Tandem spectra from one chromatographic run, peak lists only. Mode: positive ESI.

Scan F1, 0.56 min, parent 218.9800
218.9838 ... 1.00
190.9887 ... 0.20
200.9729 ... 0.10
134.9989 ... 0.04
162.9939 ... 0.04
153.0094 ... 0.02
172.9780 ... 0.02
182.9620 ... 0.01

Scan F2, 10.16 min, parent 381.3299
381.3300 ... 1.00
145.0429 ... 0.16
129.0479 ... 0.12
363.3194 ... 0.07
313.1731 ... 0.04
365.2982 ... 0.03
347.2883 ... 0.03
147.0221 ... 0.02
131.0272 ... 0.02
113.0166 ... 0.02
95.0157 ... 0.01

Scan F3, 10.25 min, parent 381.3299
381.3301 ... 1.00
145.0430 ... 0.19
129.0478 ... 0.12
363.3195 ... 0.06
365.2969 ... 0.03
347.2888 ... 0.03
131.0274 ... 0.02
113.0166 ... 0.01
147.0219 ... 0.01
95.0158 ... 0.01
257.7209 ... 0.01

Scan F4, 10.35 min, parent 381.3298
381.3305 ... 1.00
145.0429 ... 0.18
129.0479 ... 0.14
363.3202 ... 0.07
365.2989 ... 0.04
347.2881 ... 0.03
131.0274 ... 0.02
147.0224 ... 0.02
109.1012 ... 0.01
113.0165 ... 0.01
95.0156 ... 0.01
121.1009 ... 0.01

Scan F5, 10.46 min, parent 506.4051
104.1071 ... 1.00
506.4057 ... 0.97
132.1020 ... 0.17
86.0965 ... 0.03

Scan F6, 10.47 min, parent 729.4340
729.4294 ... 1.00
273.1459 ... 0.44
382.2115 ... 0.36
302.1480 ... 0.29
177.0888 ... 0.19
274.1546 ... 0.18
184.0736 ... 0.11
113.0962 ... 0.09
191.1051 ... 0.09
192.1121 ... 0.09
339.1923 ... 0.09
353.2100 ... 0.08
575.3339 ... 0.07
248.1380 ... 0.05
195.0030 ... 0.04
261.1463 ... 0.04
259.1310 ... 0.04
149.0936 ... 0.04

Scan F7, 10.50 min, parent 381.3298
381.3300 ... 1.00
145.0429 ... 0.20
129.0479 ... 0.13
363.3198 ... 0.06
347.2885 ... 0.03
365.2987 ... 0.03
131.0272 ... 0.02
147.0222 ... 0.02
113.0164 ... 0.01
95.0161 ... 0.01
345.2752 ... 0.01

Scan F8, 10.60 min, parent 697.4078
697.4104 ... 1.00
273.1467 ... 0.14
637.3849 ... 0.12
177.0893 ... 0.08
311.2952 ... 0.04
389.2116 ... 0.03
543.3089 ... 0.03
483.2835 ... 0.03
637.0774 ... 0.02
331.1890 ... 0.02
133.0614 ... 0.02
557.7047 ... 0.02
342.7773 ... 0.02
151.9991 ... 0.02
259.7983 ... 0.02

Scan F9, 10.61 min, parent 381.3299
381.3301 ... 1.00
145.0430 ... 0.19
129.0480 ... 0.15
363.3199 ... 0.07
365.2990 ... 0.04
347.2885 ... 0.02
131.0274 ... 0.02
113.0167 ... 0.02
147.0223 ... 0.01
95.0161 ... 0.01

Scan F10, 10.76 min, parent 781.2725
619.2229 ... 1.00
532.2107 ... 0.44
472.2272 ... 0.23
488.2185 ... 0.14
497.1955 ... 0.13
487.2113 ... 0.10
184.0738 ... 0.10
471.2193 ... 0.09
498.2064 ... 0.04
443.2216 ... 0.04
515.2021 ... 0.03
499.2131 ... 0.03
501.2260 ... 0.02
154.0598 ... 0.02

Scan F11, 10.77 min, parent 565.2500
565.2443 ... 1.00
503.2447 ... 0.46
282.2789 ... 0.37
310.3102 ... 0.36
309.3261 ... 0.16
521.2602 ... 0.15
281.2953 ... 0.15
327.3371 ... 0.10
547.2359 ... 0.08
299.3065 ... 0.07
505.2303 ... 0.02
519.2430 ... 0.02
165.9121 ... 0.02
520.2474 ... 0.02
251.7843 ... 0.02
297.2384 ... 0.02
533.2142 ... 0.02
109.1011 ... 0.02

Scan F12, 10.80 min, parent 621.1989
621.1981 ... 1.00
474.2052 ... 0.72
534.1900 ... 0.63
499.1750 ... 0.36
490.2000 ... 0.23
500.1839 ... 0.22
445.2038 ... 0.22
489.1911 ... 0.21
473.1967 ... 0.18
517.1852 ... 0.17
593.2017 ... 0.17
561.1756 ... 0.09
488.1817 ... 0.08
501.1938 ... 0.08
459.1808 ... 0.07
472.1873 ... 0.06
471.1792 ... 0.06
431.1865 ... 0.06

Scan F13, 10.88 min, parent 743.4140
264.1335 ... 1.00
107.0468 ... 0.74
94.0389 ... 0.60
396.2276 ... 0.58
381.2030 ... 0.27
273.1464 ... 0.23
178.0966 ... 0.22
177.0886 ... 0.19
195.0034 ... 0.16
263.1252 ... 0.13
329.1720 ... 0.12
113.0963 ... 0.10
683.3896 ... 0.05
155.1063 ... 0.05
503.2769 ... 0.05
184.0750 ... 0.04
589.3527 ... 0.04
502.2710 ... 0.04

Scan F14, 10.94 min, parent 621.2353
621.2379 ... 1.00
544.2092 ... 0.24
516.2171 ... 0.18
548.2053 ... 0.14
515.2341 ... 0.13
561.2170 ... 0.10
474.2083 ... 0.06
562.2198 ... 0.03
204.7635 ... 0.03
471.2186 ... 0.03
197.9963 ... 0.03
95.0855 ... 0.03
302.0999 ... 0.03

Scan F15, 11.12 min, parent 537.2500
537.2501 ... 1.00
282.2791 ... 0.76
281.2950 ... 0.22
299.3055 ... 0.14
509.2557 ... 0.10
447.2571 ... 0.05
493.2616 ... 0.04
519.2409 ... 0.03
409.2382 ... 0.03
449.1968 ... 0.02
437.2350 ... 0.02
436.2278 ... 0.02
481.2595 ... 0.02

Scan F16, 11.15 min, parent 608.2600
608.2601 ... 1.00
548.2385 ... 0.59
503.2444 ... 0.31
549.2490 ... 0.29
476.2133 ... 0.16
475.2087 ... 0.12
521.2583 ... 0.10
502.2342 ... 0.08
488.2174 ... 0.07
535.2322 ... 0.04
536.2416 ... 0.03
477.2201 ... 0.03
547.2371 ... 0.03
492.2512 ... 0.02
461.2318 ... 0.02
452.2218 ... 0.02
420.2318 ... 0.02
520.2433 ... 0.02

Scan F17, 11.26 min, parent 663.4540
495.2664 ... 1.00
439.2038 ... 0.65
383.1412 ... 0.51
551.3291 ... 0.43
327.0783 ... 0.32
607.3925 ... 0.24
663.4511 ... 0.06

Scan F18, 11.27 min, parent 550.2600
550.2555 ... 1.00
463.2119 ... 0.13
477.2242 ... 0.12
435.2185 ... 0.10
449.2328 ... 0.08
532.2437 ... 0.04
504.2455 ... 0.03
462.2017 ... 0.02
230.0532 ... 0.02
521.2513 ... 0.02
522.2561 ... 0.02
310.2743 ... 0.02
88.9644 ... 0.02

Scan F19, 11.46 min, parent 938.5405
601.2303 ... 1.00
525.2153 ... 0.30
555.1883 ... 0.18
513.1770 ... 0.11
628.2177 ... 0.05
469.1854 ... 0.03
660.2492 ... 0.02

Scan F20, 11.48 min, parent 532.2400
504.2499 ... 1.00
514.2371 ... 0.70
476.2195 ... 0.34
499.2155 ... 0.32
503.2484 ... 0.06
515.2447 ... 0.06
487.2518 ... 0.05
489.2283 ... 0.05
475.2163 ... 0.05
461.1966 ... 0.05
434.0031 ... 0.03
262.0498 ... 0.03
206.7795 ... 0.03

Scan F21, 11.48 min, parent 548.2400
475.2132 ... 1.00
548.2415 ... 0.42
503.2445 ... 0.37
447.2208 ... 0.16
502.2358 ... 0.15
520.2502 ... 0.10
504.2473 ... 0.09
474.2488 ... 0.09
531.2411 ... 0.08
419.2251 ... 0.06
476.2592 ... 0.06
487.2102 ... 0.05
459.2178 ... 0.03
489.2255 ... 0.03
492.2147 ... 0.03
445.2408 ... 0.03
488.2150 ... 0.03
420.2305 ... 0.03

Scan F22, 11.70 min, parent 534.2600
534.2604 ... 1.00
461.2336 ... 0.26
433.2399 ... 0.10
447.2158 ... 0.08
519.2391 ... 0.04
506.2645 ... 0.04
462.2391 ... 0.03
475.2472 ... 0.02
504.2473 ... 0.02
434.2454 ... 0.02
516.2498 ... 0.02
462.2848 ... 0.01
491.2415 ... 0.01
505.2171 ... 0.01
419.2248 ... 0.01
134.9918 ... 0.01

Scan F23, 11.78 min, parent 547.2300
503.2447 ... 1.00
519.2385 ... 0.83
547.2372 ... 0.76
475.2091 ... 0.71
463.2119 ... 0.40
501.2275 ... 0.23
488.2229 ... 0.05
487.2104 ... 0.05
476.2252 ... 0.04
491.2496 ... 0.04
465.8596 ... 0.04
139.1700 ... 0.03
101.0524 ... 0.03
152.8213 ... 0.03
113.9693 ... 0.03
106.0902 ... 0.03

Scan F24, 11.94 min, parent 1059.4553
531.2388 ... 1.00
529.2242 ... 0.54
530.2274 ... 0.24
458.2458 ... 0.04
456.2288 ... 0.03

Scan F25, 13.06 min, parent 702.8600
226.9517 ... 1.00
158.9641 ... 0.46
90.9767 ... 0.39
362.9265 ... 0.20
294.9386 ... 0.05
430.9109 ... 0.05

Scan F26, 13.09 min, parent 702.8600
226.9517 ... 1.00
90.9767 ... 0.39
158.9644 ... 0.37
362.9261 ... 0.26
430.9152 ... 0.04
216.9216 ... 0.04
80.9479 ... 0.03
698.6428 ... 0.03
194.9358 ... 0.03
201.0742 ... 0.03
282.8871 ... 0.03
166.8811 ... 0.03
167.9785 ... 0.03

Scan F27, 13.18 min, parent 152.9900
111.9684 ... 1.00
129.9790 ... 0.55
89.0020 ... 0.50
98.0073 ... 0.27
88.9524 ... 0.26
112.0179 ... 0.16
117.9596 ... 0.16
135.9703 ... 0.12
100.0142 ... 0.11
106.9629 ... 0.09
88.0043 ... 0.08
140.9755 ... 0.07
101.0116 ... 0.06
127.9897 ... 0.05
130.0168 ... 0.05
113.9636 ... 0.05
126.9721 ... 0.03
84.9597 ... 0.03

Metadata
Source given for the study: environmental samples
MS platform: Q Exactive
This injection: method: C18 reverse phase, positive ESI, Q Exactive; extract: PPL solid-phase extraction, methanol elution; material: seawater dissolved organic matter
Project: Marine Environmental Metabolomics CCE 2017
